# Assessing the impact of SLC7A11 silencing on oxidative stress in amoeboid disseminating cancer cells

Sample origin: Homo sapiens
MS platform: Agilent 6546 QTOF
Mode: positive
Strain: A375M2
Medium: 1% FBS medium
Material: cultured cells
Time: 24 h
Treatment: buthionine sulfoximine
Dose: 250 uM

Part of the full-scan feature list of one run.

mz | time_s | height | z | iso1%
852.749 | 525 | 7.0e3 | 3 | 180
336.567 | 525 | 6.1e3 | - | -
987.703 | 525 | 5.5e3 | - | -
992.510 | 525 | 5.2e3 | - | -
1023.102 | 525 | 5.0e3 | - | -
237.084 | 526 | 1.8e4 | - | -
133.075 | 526 | 1.1e4 | - | -
643.377 | 526 | 7.7e3 | - | -
438.196 | 526 | 6.8e3 | - | -
286.200 | 526 | 6.8e3 | - | -
227.174 | 527 | 1.4e4 | - | -
130.049 | 527 | 1.1e4 | - | -
256.100 | 527 | 6.0e3 | - | -
445.635 | 528 | 7.4e3 | - | -
178.133 | 528 | 6.6e3 | - | -
118.947 | 528 | 6.4e3 | - | -
282.892 | 528 | 6.4e3 | - | -
261.143 | 528 | 6.2e3 | - | -
361.135 | 528 | 5.2e3 | - | -
629.398 | 529 | 2.2e4 | 1 | 40
868.548 | 529 | 1.6e4 | 1 | 40
553.332 | 529 | 1.5e4 | 1 | 25
319.135 | 529 | 7.9e3 | - | -
110.059 | 529 | 7.6e3 | - | -
379.232 | 529 | 6.5e3 | - | -
339.153 | 529 | 5.6e3 | - | -
124.075 | 529 | 5.3e3 | - | -
543.288 | 530 | 2.7e4 | 1 | 42
723.942 | 530 | 1.5e4 | - | -
541.346 | 530 | 1.4e4 | - | -
724.373 | 530 | 1.3e4 | - | -
325.186 | 530 | 1.2e4 | - | -
365.177 | 530 | 1.1e4 | - | -
576.366 | 530 | 1.0e4 | 2 | 62
126.936 | 530 | 9.6e3 | - | -
122.070 | 530 | 8.2e3 | - | -
183.112 | 530 | 8.0e3 | - | -
315.203 | 530 | 7.8e3 | - | -
633.579 | 530 | 5.4e3 | - | -
873.757 | 530 | 5.1e3 | 2 | 93
